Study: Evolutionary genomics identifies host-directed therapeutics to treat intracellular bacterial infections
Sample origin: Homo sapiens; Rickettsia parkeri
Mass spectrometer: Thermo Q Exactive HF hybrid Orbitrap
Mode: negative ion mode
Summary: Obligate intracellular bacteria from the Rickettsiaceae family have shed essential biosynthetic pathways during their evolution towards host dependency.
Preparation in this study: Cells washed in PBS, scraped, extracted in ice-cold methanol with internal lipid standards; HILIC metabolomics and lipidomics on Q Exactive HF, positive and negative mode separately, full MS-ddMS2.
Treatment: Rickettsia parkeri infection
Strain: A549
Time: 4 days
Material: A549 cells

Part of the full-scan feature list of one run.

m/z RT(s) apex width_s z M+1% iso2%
634.4086 433 2.1e5 4 - - -
1580.2446 433 2.1e5 9 1 105 -
769.6254 433 5.9e5 6 1 48 -
883.6551 433 3.8e5 6 - - -
956.6596 433 2.9e5 7 - - -
613.5055 433 2.6e5 6 - - -
603.4772 433 1.9e5 5 - - -
834.6248 434 1.6e6 7 1 68 41
841.6535 434 3.0e5 5 1 36 -
940.6772 434 5.3e5 7 1 52 -
767.5802 434 2.9e5 4 - - -
1081.7484 435 2.1e5 16 1 79 -
796.5876 436 1.1e6 6 - - -
875.6912 436 7.8e5 4 1 72 -
845.6118 436 3.0e5 10 - - -
822.6043 437 1.6e6 6 1 55 -
981.7184 437 3.5e5 9 - - -
894.6210 437 2.6e5 7 1 52 -
693.5803 437 4.2e5 5 - - -
725.5993 437 3.9e5 5 - - -
715.5531 437 3.5e5 8 - - -
903.6423 437 2.9e5 4 1 53 -
968.6551 437 2.9e5 12 - - -
976.7029 437 2.6e5 5 1 56 -
690.6042 437 2.3e5 4 - - -
792.5931 437 2.1e5 6 - - -
760.5149 437 2.0e5 15 - - -
676.5898 437 1.9e5 4 1 63 -
629.4926 437 1.8e6 5 1 42 34
311.1686 437 1.1e6 10 1 24 -
720.6167 437 8.4e5 5 1 50 22
863.6437 437 7.1e5 10 1 37 -
697.5444 437 3.8e5 5 - - -
982.6727 437 3.0e5 7 1 62 -
896.6800 437 2.8e5 9 - - -
1180.7944 437 2.6e5 5 1 78 -
929.6584 437 2.3e5 5 1 51 -
1008.6879 437 2.3e5 5 - - -
732.5441 437 1.9e5 6 - - -
910.6995 438 6.8e5 7 1 47 -
670.5558 438 6.5e5 4 - - -
952.6662 438 4.3e5 5 1 62 -
626.5485 438 3.8e5 19 - - -
805.5927 438 3.3e5 4 - - -
684.5335 438 3.1e5 7 - - -
810.6035 438 2.6e5 9 1 51 -
982.7230 438 2.2e5 7 - - -
696.5720 438 1.0e6 5 - - -
966.6878 438 6.8e5 5 1 67 -
596.5641 438 6.8e5 5 1 44 -
660.5941 438 5.4e5 4 - - -
867.6684 438 4.2e5 6 - - -
832.6451 438 3.0e5 7 - - -
593.5646 438 2.9e5 5 1 45 -
598.5170 438 2.6e5 34 1 51 -
891.6784 438 2.0e5 7 - - -
638.5296 438 1.9e5 6 - - -
301.7915 439 5.5e5 13 - - -
681.5561 439 5.3e5 5 - - -
613.5530 439 4.3e5 5 1 44 -
969.6610 439 2.6e5 13 - - -
908.6887 439 2.2e5 7 - - -
748.3673 439 2.1e5 5 - - -
712.5551 439 2.0e5 7 - - -
655.5094 439 1.5e6 6 - - -
912.6713 439 1.5e6 8 1 85 31
265.1478 439 1.3e6 9 1 15 -
610.5790 439 8.6e5 5 1 46 15
706.5972 439 4.3e5 5 - - -
671.5265 439 3.2e5 4 1 34 -
658.5116 439 2.9e5 8 - - -
671.5595 439 2.8e5 4 - - -
672.5560 439 2.0e5 4 - - -
527.4472 440 1.1e6 5 1 45 -
713.6052 440 3.2e5 5 1 66 -
890.6675 440 2.6e5 5 - - -
849.6609 440 2.5e5 3 - - -
325.1841 440 1.1e6 9 - - -
804.5922 440 6.1e5 5 - - -
339.1997 440 5.5e5 11 - - -
799.6646 440 4.9e5 4 1 38 -
941.6958 440 4.7e5 6 - - -
909.6755 440 3.6e5 10 - - -
717.5674 440 3.4e5 6 1 62 -
882.6637 440 3.1e5 4 - - -
685.5417 441 5.4e5 5 - - -
694.6013 441 5.0e5 5 - - -
353.2000 441 3.4e5 10 - - -
634.5785 441 3.4e5 5 - - -
367.2437 441 2.7e5 8 - - -
680.5830 441 2.4e5 4 - - -
948.6850 441 1.8e5 7 - - -
851.6738 441 1.4e6 4 1 55 13
654.5624 441 1.1e6 4 - - -
950.6922 441 7.7e5 6 1 71 -
695.5960 441 7.1e5 5 - - -
936.6751 441 6.2e5 5 - - -
309.1734 441 5.0e5 10 - - -
955.7120 441 4.2e5 6 1 56 -
618.5832 441 3.9e5 4 - - -
592.5678 441 2.7e5 5 - - -
892.6997 441 2.6e5 6 - - -
1131.7635 441 2.4e5 4 1 79 -
710.6308 441 2.2e5 3 - - -
808.6664 441 1.7e6 4 1 48 19
664.5893 441 1.6e6 4 1 46 14
742.5765 441 1.3e6 9 1 38 12
661.5908 441 6.6e5 5 1 41 -
768.5921 441 5.2e5 12 - - -
297.1527 441 4.3e5 9 - - -
635.5748 441 3.9e5 6 1 23 -
1587.2748 441 2.9e5 4 1 67 55
693.6239 441 2.9e5 5 - - -
915.6818 441 2.8e5 8 - - -
1595.2813 441 2.8e5 4 1 64 -
1593.2703 441 2.6e5 4 - - -
875.6674 441 2.6e5 4 - - -
752.3622 442 1.7e6 5 1 38 12
742.3334 442 8.0e5 4 1 43 42
749.3633 442 5.5e5 5 - - -
1007.7339 442 4.0e5 7 1 63 -
1582.2617 442 3.4e5 6 1 114 58
326.1875 442 3.0e5 9 - - -
669.5811 442 2.4e5 5 - - -
393.2845 442 2.1e5 4 - - -
850.6709 442 2.1e5 8 - - -
877.6834 442 1.9e5 6 - - -
1031.7347 442 1.8e5 13 - - -
638.5737 442 1.1e6 4 1 50 16
628.5449 442 8.5e5 5 1 54 41
1590.2647 442 5.7e5 4 1 102 53
937.6791 442 3.5e5 5 - - -
840.4149 442 3.5e5 5 - - -
696.5995 442 3.1e5 4 - - -
893.6882 442 2.3e5 6 - - -
619.5841 442 1.9e5 11 - - -
818.6299 443 1.5e6 5 1 63 38
850.6253 443 8.5e5 6 - - -
806.6078 443 8.1e5 11 - - -
857.4047 443 7.2e5 4 1 39 -
782.6511 443 5.4e5 6 1 58 -
862.5959 443 4.0e5 6 1 66 -
854.4311 443 3.6e5 5 1 53 -
801.6119 443 3.3e5 12 - - -
769.5954 443 2.9e5 11 - - -
866.3402 443 2.8e5 6 1 55 -
1564.2483 443 2.3e5 4 1 109 67
929.6973 443 2.3e5 7 - - -
668.5811 443 1.9e5 6 - - -
952.7032 443 5.5e5 6 - - -
685.5742 443 5.4e5 7 1 43 -
922.6611 443 4.8e5 5 1 46 -
821.6321 443 3.0e5 5 - - -
792.5923 444 2.6e5 7 - - -
930.6216 444 1.9e5 5 - - -
622.5782 445 5.0e5 6 - - -
807.6114 445 4.7e5 12 - - -
938.6876 445 3.8e5 10 - - -
924.6752 445 3.3e5 7 - - -
636.5953 445 5.3e5 5 1 49 -
939.6846 445 4.4e5 7 1 48 -
779.3931 445 2.0e5 5 - - -
953.7006 445 6.1e5 7 - - -
516.4087 445 4.9e5 5 1 39 -
694.3952 445 3.7e5 5 - - -
762.4039 445 2.1e5 4 - - -
1337.8657 445 1.9e5 5 1 104 -
967.7113 446 2.1e5 6 1 71 -
872.6409 446 4.7e5 10 1 63 81
805.5859 446 3.8e5 6 - - -
894.7059 446 3.8e5 5 1 62 -
1197.7938 446 2.1e5 6 - - -
841.4124 446 1.9e5 6 - - -
880.6066 447 4.9e5 9 1 47 -
824.4207 447 3.9e5 4 1 40 -
942.6989 447 3.8e5 6 1 45 -
826.6264 447 3.4e5 13 1 34 -
677.5371 447 4.9e5 6 1 42 -
863.6714 447 3.9e5 5 - - -
838.4365 447 3.8e5 4 1 39 -
745.6114 447 2.2e5 5 - - -
758.5927 448 1.2e6 5 1 57 11
1210.8051 448 1.0e6 5 1 66 -
804.5822 448 6.4e5 6 - - -
928.6858 448 4.6e5 6 - - -
1150.7805 448 3.0e5 4 1 52 -
1196.7901 448 2.7e5 5 - - -
786.6544 448 2.4e5 5 - - -
866.5908 448 2.4e5 14 - - -
1599.2768 448 2.3e5 5 - - -
674.5384 448 1.9e5 6 1 38 -
728.6323 448 1.6e6 4 1 45 -
644.5993 448 1.1e6 5 1 48 17
941.6967 448 7.5e5 6 - - -
860.6433 448 2.8e5 4 - - -
897.6780 448 2.8e5 7 - - -
737.6079 448 2.4e5 7 - - -
825.6224 448 1.1e6 15 - - -
862.6665 448 6.3e5 6 - - -
720.6159 448 3.2e5 5 1 55 -
776.3980 448 3.1e5 5 1 50 -
732.6246 448 2.7e5 5 - - -
762.6268 448 2.1e5 4 1 57 -
890.6667 448 1.9e5 5 1 83 -
702.6167 449 3.7e5 5 - - -
223.0279 449 2.8e5 5 - - -
684.5714 449 5.4e5 5 - - -
824.6635 449 4.8e5 6 - - -
785.6503 449 4.3e5 5 - - -
732.5789 449 2.9e5 7 1 39 -
870.6627 450 9.4e5 6 - - -
783.6116 450 7.3e5 5 1 66 -
694.6004 450 4.2e5 4 - - -
904.6811 450 2.3e5 6 - - -
711.5903 450 1.7e6 5 1 44 -
871.6630 450 1.0e6 4 - - -
1057.7496 450 7.5e5 6 1 67 32
648.5943 450 4.5e5 6 1 39 -
966.6854 450 2.5e5 5 - - -
762.5888 450 2.0e5 5 - - -
914.6866 451 3.3e5 8 1 50 -
680.5525 452 2.5e5 3 - - -
830.6038 452 1.9e5 10 - - -
885.4369 452 2.4e5 4 - - -
940.6663 453 3.9e5 6 1 74 -
711.5577 453 3.9e5 5 - - -
848.6389 453 1.8e6 5 1 53 57
820.6455 453 1.1e6 5 1 58 15
729.5692 453 7.3e5 5 - - -
954.6869 453 6.8e5 6 1 54 18
896.6977 453 5.8e5 4 - - -
1083.7642 453 5.6e5 9 1 73 -
394.2629 453 5.4e5 23 - - -
715.5535 453 4.6e5 4 1 61 -
712.5571 453 3.5e5 4 1 42 -
832.6220 453 3.5e5 5 - - -
1221.8280 453 3.1e5 5 - - -
301.7882 453 3.0e5 3 - - -
897.6839 453 3.0e5 4 - - -
926.6523 453 3.0e5 4 - - -
732.5440 453 3.0e5 5 - - -
786.4594 453 2.6e5 4 - - -
733.5483 453 2.2e5 4 - - -
886.6566 453 2.2e5 4 - - -
834.6614 453 1.4e6 5 1 57 16
806.6091 453 8.0e5 6 1 54 -
885.7116 453 6.1e5 5 - - -
971.7075 453 6.0e5 6 1 64 -
815.6610 453 3.2e5 5 - - -
734.6123 453 3.1e5 17 - - -
892.7159 453 2.3e5 5 - - -
697.5426 454 2.4e5 5 - - -
1220.8248 454 3.3e5 6 - - -
675.6667 454 2.3e5 5 1 58 -
833.6253 454 1.9e5 7 - - -
661.5428 455 4.8e5 6 - - -
826.4001 455 2.1e5 4 1 39 -
816.6658 455 2.0e5 5 - - -
957.6907 455 6.1e5 6 1 53 18
871.7023 455 4.7e5 6 - - -
892.6725 455 4.6e5 6 1 64 -
865.6577 455 3.0e5 6 - - -
794.6087 455 2.3e5 6 1 60 -
1277.8157 455 2.0e5 5 - - -
812.3841 455 1.9e5 4 - - -
1134.7832 456 3.5e5 6 1 83 32
904.7113 456 2.4e5 5 - - -
683.5936 456 2.2e5 3 1 45 -
728.6301 456 1.6e6 7 1 38 18
687.6059 456 1.1e6 5 1 45 13
1180.7947 456 9.2e5 5 1 69 27
733.6116 456 7.6e5 17 - - -
843.6599 456 5.4e5 6 - - -
870.7054 456 3.8e5 5 - - -
943.6802 456 3.4e5 7 - - -
647.5267 456 2.8e5 5 1 44 -
437.4364 456 2.6e5 5 1 38 -
710.6013 456 2.2e5 4 - - -
1170.7650 456 1.8e5 5 1 60 -
651.6055 457 1.3e6 5 1 47 10
637.5897 457 1.1e6 5 1 49 14
644.5989 457 6.4e5 5 1 47 -
805.5855 457 3.8e5 6 - - -
713.6040 457 3.5e5 7 1 54 -
687.5573 457 3.1e5 4 - - -
1276.8137 457 3.1e5 5 - - -
634.5898 457 3.0e5 5 1 52 -
656.5868 457 2.5e5 5 - - -
1048.7529 457 4.0e5 6 1 80 24
942.6784 457 6.0e5 6 - - -
928.6622 457 5.9e5 6 1 48 -
657.5805 457 4.0e5 5 1 44 -
844.6928 457 3.5e5 5 1 51 -
836.6277 457 2.4e5 8 - - -
968.6967 457 1.9e5 6 - - -
679.5532 458 1.4e6 5 - - -
708.5467 458 1.0e6 6 1 43 11
655.5844 458 9.9e5 5 - - -
688.5539 458 9.3e5 7 1 39 -
682.5289 458 5.4e5 5 1 46 16
681.5243 458 4.5e5 6 - - -
664.5895 458 3.8e5 5 - - -
863.6465 458 3.7e5 7 1 78 -
627.5594 458 3.7e5 6 1 41 -
830.6739 458 1.9e5 4 - - -
886.6922 458 1.8e6 7 1 53 15
665.5378 458 7.7e5 6 1 46 -
898.6993 458 6.1e5 7 1 59 -
848.6203 458 3.8e5 5 - - -
711.6331 458 1.8e5 7 - - -
730.5784 459 4.6e5 5 - - -
896.6770 459 4.0e5 6 - - -
725.6478 459 3.3e5 5 1 27 -
648.5942 459 2.4e5 7 - - -
655.5092 459 2.0e5 4 1 49 -
694.5997 459 1.9e5 5 - - -
711.5904 459 1.3e6 5 1 43 -
984.7390 459 2.7e5 8 - - -
684.5711 460 4.4e5 5 1 53 30
885.6774 460 3.8e5 4 - - -
780.5643 460 3.0e5 7 - - -
559.3474 460 2.0e5 19 1 40 -
696.5985 460 1.5e6 3 1 23 -
880.6816 460 9.7e5 5 1 54 -
724.6451 460 7.7e5 8 - - -
910.6935 460 5.6e5 6 1 53 -
702.6066 460 3.3e5 4 1 39 -
680.5521 460 2.9e5 4 - - -
824.4206 460 1.8e5 3 - - -
866.6655 460 7.0e5 5 1 49 -
675.3908 460 2.7e5 17 - - -
734.5592 460 2.3e5 8 - - -
841.5708 460 2.2e5 5 - - -
713.5709 460 2.1e5 5 - - -
413.2909 460 1.8e5 20 - - -
824.5797 461 2.5e5 5 1 62 -
845.6103 461 2.0e5 15 - - -
668.5774 461 9.8e5 5 - - -
838.5954 461 8.3e5 5 1 61 13
939.6924 461 2.7e5 4 - - -
632.5984 461 2.4e5 6 1 59 -
819.5915 461 2.3e5 7 1 64 -
783.3687 461 2.1e5 4 - - -
717.6340 461 1.9e5 5 - - -
920.5987 461 1.9e5 6 - - -
642.5608 461 1.8e5 4 - - -
859.6600 462 1.0e6 3 - - -
812.6193 462 6.1e5 8 1 61 -
675.6066 462 5.3e5 4 1 31 -
833.6520 462 3.3e5 4 - - -
746.5953 462 3.1e5 5 1 51 -
792.5832 462 2.7e5 4 1 71 -
864.6114 462 2.5e5 5 1 59 -
678.6054 462 1.3e6 7 1 57 17
882.7076 462 8.0e5 7 1 56 -
508.3497 462 4.3e5 20 - - -
847.6973 462 3.8e5 4 1 57 -
822.5955 462 2.6e5 3 1 65 -
864.6734 462 2.0e5 3 1 65 -
669.5802 463 1.4e6 4 1 42 15
776.6044 463 6.8e5 5 - - -
938.6890 463 3.5e5 5 - - -
796.5778 463 3.2e5 3 1 64 -
834.6451 463 2.9e5 4 - - -
871.6961 463 2.8e5 6 - - -
953.7032 463 2.7e5 5 - - -
839.6747 463 2.1e5 5 1 54 -
986.7591 463 1.9e5 7 1 75 -
666.6054 463 6.5e5 6 1 47 18
832.6482 463 5.5e5 5 - - -
967.7119 463 5.4e5 4 1 55 -
716.6311 463 4.8e5 6 - - -
786.6023 463 3.6e5 5 1 50 -
652.5890 463 3.4e5 5 - - -
1420.2092 463 2.2e5 4 1 101 51
862.6372 463 1.9e5 4 - - -
888.7168 464 1.3e6 5 - - -
842.6743 464 1.0e6 5 1 55 -
806.6081 464 9.8e5 5 1 60 -
720.6269 464 8.8e5 4 1 33 -
750.5875 464 6.9e5 4 1 47 -
981.7279 464 5.2e5 4 1 62 105
825.6807 464 3.8e5 4 - - -
721.6105 464 3.8e5 5 - - -
796.6663 464 3.5e5 5 1 58 -
1598.3020 464 2.3e5 8 - - -
1033.7604 464 5.2e5 5 1 40 -
836.6189 464 3.8e5 5 1 62 -
1571.2852 464 2.4e5 3 1 109 77
958.6806 464 2.3e5 6 1 49 -
889.7193 465 6.1e5 6 1 31 -
681.5246 465 4.8e5 7 - - -
878.6867 465 2.8e5 7 - - -
733.5914 465 2.1e5 7 - - -
683.5228 465 2.0e5 7 - - -
653.5924 465 2.0e5 5 - - -
828.6928 465 1.8e5 5 1 81 -
708.5445 465 1.3e6 6 1 56 17
1009.7490 465 7.4e5 9 1 59 26
858.6990 465 7.2e5 8 - - -
